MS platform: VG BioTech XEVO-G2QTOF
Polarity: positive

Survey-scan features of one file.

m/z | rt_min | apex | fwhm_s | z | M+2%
671.272 | 10.96 | 4.9e2 | 4 | - | -
371.253 | 10.96 | 3.1e2 | 5 | - | -
415.269 | 10.96 | 2.8e2 | 3 | - | -
195.125 | 10.96 | 2.8e2 | 4 | - | -
173.133 | 10.96 | 1.4e2 | 6 | - | -
254.157 | 10.96 | 1.4e2 | 13 | - | -
333.297 | 10.97 | 3.7e2 | 8 | - | -
226.183 | 10.97 | 2.4e2 | 2 | - | -
235.136 | 10.97 | 2.1e2 | 6 | - | -
109.097 | 10.97 | 1.5e2 | 5 | - | -
511.231 | 10.97 | 1.3e2 | 7 | - | -
100.076 | 10.98 | 2.5e2 | 4 | - | -
136.020 | 10.98 | 2.2e2 | 11 | - | -
711.367 | 10.98 | 2.1e2 | 5 | - | -
151.096 | 10.98 | 1.8e2 | 13 | - | -
289.142 | 10.98 | 1.4e2 | 11 | - | -
263.239 | 10.98 | 1.3e2 | 4 | - | -
511.207 | 10.98 | 1.3e2 | 4 | - | -
149.019 | 11.01 | 5.2e2 | 10 | - | -
297.241 | 11.01 | 3.6e2 | 8 | - | -
636.265 | 11.01 | 3.1e2 | 4 | - | -
295.229 | 11.01 | 2.8e2 | 12 | - | -
170.099 | 11.01 | 2.5e2 | 8 | - | -
293.215 | 11.01 | 2.0e2 | 10 | - | -
149.023 | 11.03 | 5.0e2 | 16 | - | -
146.980 | 11.03 | 4.4e2 | 7 | - | -
209.157 | 11.03 | 2.1e2 | 14 | - | -
321.213 | 11.03 | 1.3e2 | 7 | - | -
133.086 | 11.03 | 1.2e2 | 7 | - | -
109.521 | 11.04 | 2.3e2 | 14 | - | -
200.168 | 11.04 | 2.2e2 | 5 | - | -
335.204 | 11.04 | 2.1e2 | 7 | - | -
351.192 | 11.04 | 1.3e2 | 13 | - | -
171.149 | 11.05 | 5.9e2 | 24 | - | -
608.263 | 11.05 | 5.8e2 | 3 | - | -
611.324 | 11.05 | 3.7e2 | 6 | - | -
525.230 | 11.05 | 2.3e2 | 11 | - | -
153.129 | 11.05 | 2.1e2 | 4 | - | -
236.140 | 11.05 | 1.9e2 | 8 | - | -
269.248 | 11.05 | 1.3e2 | 7 | - | -
